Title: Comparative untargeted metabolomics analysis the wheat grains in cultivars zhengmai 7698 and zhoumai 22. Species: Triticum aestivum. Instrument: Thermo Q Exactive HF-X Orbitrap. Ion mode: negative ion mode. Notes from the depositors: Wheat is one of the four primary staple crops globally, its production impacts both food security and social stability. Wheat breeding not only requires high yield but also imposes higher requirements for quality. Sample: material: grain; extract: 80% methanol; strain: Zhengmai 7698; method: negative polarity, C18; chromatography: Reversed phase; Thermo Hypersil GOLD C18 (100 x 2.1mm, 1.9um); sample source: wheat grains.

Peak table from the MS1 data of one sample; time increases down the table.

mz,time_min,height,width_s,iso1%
848.8148,11.49,1.4e6,9,-
605.4066,11.50,3.8e6,5,39
712.8396,11.51,5.3e6,11,-
424.9117,11.51,3.5e6,21,23
736.4935,11.51,3.0e6,14,46
492.8991,11.51,2.5e6,14,-
669.4957,11.52,1.8e6,5,45
304.9059,11.52,1.5e6,3,-
652.5896,11.52,1.2e6,12,-
690.8451,11.52,1.1e6,12,40
622.8569,11.53,2.1e6,16,-
798.6475,11.53,1.9e6,10,47
637.5896,11.53,1.5e6,14,48
842.7975,11.54,2.4e6,11,-
910.7856,11.54,1.2e6,9,-
260.9021,11.56,1.5e6,28,-
511.3043,11.57,3.0e6,6,29
800.5463,11.59,2.1e6,23,53
577.8677,11.59,1.9e6,15,-
972.7547,11.59,1.2e6,13,-
932.5194,11.59,1.1e6,21,-
774.8101,11.60,5.1e6,14,-
639.8383,11.60,2.5e6,21,-
904.7688,11.60,1.8e6,15,-
341.3061,11.60,1.8e6,5,29
512.8689,11.60,1.2e6,20,-
855.5038,11.61,2.4e6,24,-
311.2959,11.62,1.0e6,6,-
737.8083,11.63,1.1e6,12,-
836.7805,11.64,4.4e6,17,-
707.8259,11.64,1.5e6,17,-
717.5622,11.64,1.5e6,9,-
703.8135,11.64,1.5e6,15,-
642.8272,11.64,1.3e6,18,-
856.5067,11.64,1.2e6,22,-
680.8219,11.64,1.0e6,18,-
833.7710,11.64,1.0e6,12,-
365.3426,11.65,3.1e6,7,26
966.7392,11.65,1.6e6,15,28
669.8203,11.65,1.3e6,14,-
829.5468,11.65,1.1e6,10,-
798.5062,11.66,1.3e6,11,51
534.4897,11.66,1.2e6,8,-
444.8818,11.67,2.0e6,21,-
799.7771,11.67,1.1e6,12,-
174.9463,11.68,5.2e6,14,-
865.5092,11.68,2.4e6,9,44
828.5422,11.68,2.3e6,9,-
674.8050,11.68,1.7e6,16,-
684.8278,11.68,1.7e6,16,29
548.8535,11.68,1.6e6,18,-
174.9692,11.68,1.5e6,8,-
734.7992,11.68,1.5e6,14,-
640.8376,11.68,1.3e6,26,-
750.5301,11.69,6.7e6,9,56
830.7633,11.69,4.9e6,15,21
898.7512,11.69,3.0e6,15,-
554.8696,11.69,3.0e6,21,26
633.8207,11.69,2.8e6,14,63
616.8403,11.69,2.1e6,15,-
636.8093,11.69,1.7e6,13,-
742.7916,11.69,1.3e6,16,-
731.7896,11.69,1.2e6,10,-
802.7863,11.69,1.1e6,11,-
672.5150,11.69,1.1e6,8,-
844.5112,11.69,1.1e6,11,45
304.8119,11.69,1.0e6,6,-
506.8512,11.70,2.8e6,15,-
174.9437,11.70,1.5e6,11,-
305.0135,11.70,1.2e6,12,-
694.7879,11.72,3.5e6,13,-
671.5112,11.72,2.9e6,6,-
765.7842,11.72,1.5e6,14,-
892.7335,11.72,1.5e6,13,-
666.8119,11.72,1.3e6,11,-
824.7452,11.72,1.0e6,12,-
568.8214,11.72,1.0e6,11,-
762.7757,11.73,5.7e6,14,20
571.8506,11.73,3.8e6,19,47
648.7910,11.73,3.2e6,12,-
574.8390,11.73,2.2e6,16,-
704.7990,11.73,1.4e6,15,-
702.8073,11.73,1.4e6,19,-
567.8394,11.73,1.1e6,9,-
687.4610,11.73,1.1e6,10,-
601.8328,11.73,1.5e6,11,-
960.7204,11.73,1.3e6,14,-
173.9256,11.74,3.7e6,16,-
606.8183,11.74,1.9e6,16,-
133.0173,11.75,6.7e6,19,-
438.8647,11.75,3.7e6,15,-
744.5557,11.76,4.7e6,14,41
580.8029,11.76,1.3e6,11,-
538.8307,11.76,1.2e6,14,-
778.7476,11.76,1.2e6,12,-
852.7547,11.76,1.2e6,11,-
846.7359,11.76,1.0e6,11,-
144.9225,11.77,1.6e6,22,-
822.5302,11.77,1.4e6,11,-
828.5795,11.79,2.8e6,8,53
174.9692,11.79,2.4e6,5,-
784.7665,11.79,2.0e6,12,24
304.9060,11.80,5.1e6,15,-
174.9659,11.80,3.6e6,3,-
716.7786,11.80,2.8e6,12,-
304.9349,11.80,2.1e6,17,-
872.5638,11.80,1.2e6,15,49
767.5325,11.81,2.3e6,8,-
174.9356,11.81,1.9e6,4,-
180.8989,11.82,4.4e6,14,-
174.9109,11.83,2.3e6,11,-
622.7896,11.83,2.1e6,13,-
554.8016,11.83,1.4e6,12,-
758.7643,11.83,1.0e6,19,-
174.8643,11.83,1.0e6,6,-
424.8435,11.84,5.4e6,9,9
500.8490,11.84,2.9e6,7,-
690.7773,11.84,1.8e6,15,-
630.8064,11.84,1.4e6,11,-
696.7941,11.84,1.3e6,23,-
698.7954,11.84,1.2e6,9,-
172.8672,11.85,6.0e6,7,-
308.9213,11.85,6.0e6,5,-
492.8312,11.85,4.7e6,10,10
560.8187,11.85,3.9e6,14,-
438.8791,11.85,3.3e6,5,-
376.9088,11.85,2.8e6,5,-
568.8382,11.85,2.3e6,6,-
168.8354,11.85,2.1e6,5,-
636.8248,11.85,1.6e6,6,-
182.8959,11.85,1.4e6,13,-
562.8154,11.85,1.3e6,10,-
378.8456,11.85,1.1e6,7,-
122.8930,11.85,1.1e6,6,-
111.9741,11.85,1.1e6,5,-
232.9146,11.86,7.7e6,7,-
362.8729,11.86,6.5e6,8,7
321.9042,11.86,5.8e6,6,-
128.8770,11.86,5.7e6,7,-
178.9624,11.86,4.5e6,5,-
154.8976,11.86,4.0e6,4,-
230.9047,11.86,3.9e6,4,-
310.8577,11.86,3.5e6,8,-
170.8325,11.86,2.9e6,5,-
156.8947,11.86,2.8e6,4,-
284.8565,11.86,2.6e6,4,-
152.9442,11.86,2.6e6,7,-
205.8393,11.86,2.4e6,4,-
207.8364,11.86,2.3e6,3,-
201.8888,11.86,2.3e6,5,-
136.9678,11.86,2.2e6,6,-
158.8460,11.86,2.2e6,4,-
157.8622,11.86,2.1e6,4,-
134.8936,11.86,2.0e6,5,-
506.8687,11.86,2.0e6,5,-
278.9076,11.86,2.0e6,7,-
360.8632,11.86,1.8e6,4,-
168.9337,11.86,1.8e6,4,-
286.8536,11.86,1.7e6,4,-
187.8605,11.86,1.7e6,4,-
136.9088,11.86,1.6e6,12,-
203.8858,11.86,1.6e6,5,-
244.9404,11.86,1.6e6,5,-
172.8295,11.86,1.5e6,5,-
195.9529,11.86,1.5e6,4,-
259.9338,11.86,1.4e6,6,-
163.8966,11.86,1.4e6,7,-
181.9168,11.86,1.4e6,4,-
444.8966,11.86,1.3e6,6,-
173.8937,11.86,1.2e6,6,-
389.8921,11.86,1.2e6,6,-
159.8593,11.86,1.2e6,4,-
312.8548,11.86,1.2e6,8,-
232.9017,11.86,1.2e6,4,-
148.9489,11.86,1.2e6,7,-
215.8682,11.86,1.2e6,4,-
508.8042,11.86,1.1e6,8,-
298.8929,11.86,1.1e6,4,-
298.8783,11.86,1.1e6,8,-
166.8324,11.86,1.1e6,4,-
189.8575,11.86,1.0e6,4,-
430.8604,11.87,5.3e6,9,-
234.9116,11.87,2.5e6,6,-
628.8065,11.87,2.4e6,17,-
124.9998,11.87,1.9e6,8,-
432.8571,11.87,1.8e6,8,-
168.9195,11.87,1.5e6,6,-
446.8336,11.87,1.1e6,8,-
440.8156,11.87,1.1e6,9,-
451.8626,11.87,1.0e6,6,-
144.9908,11.87,1.0e6,7,-
304.9059,11.92,3.0e6,5,-
304.9303,11.92,1.1e6,4,-
132.8668,11.98,6.8e6,3,-
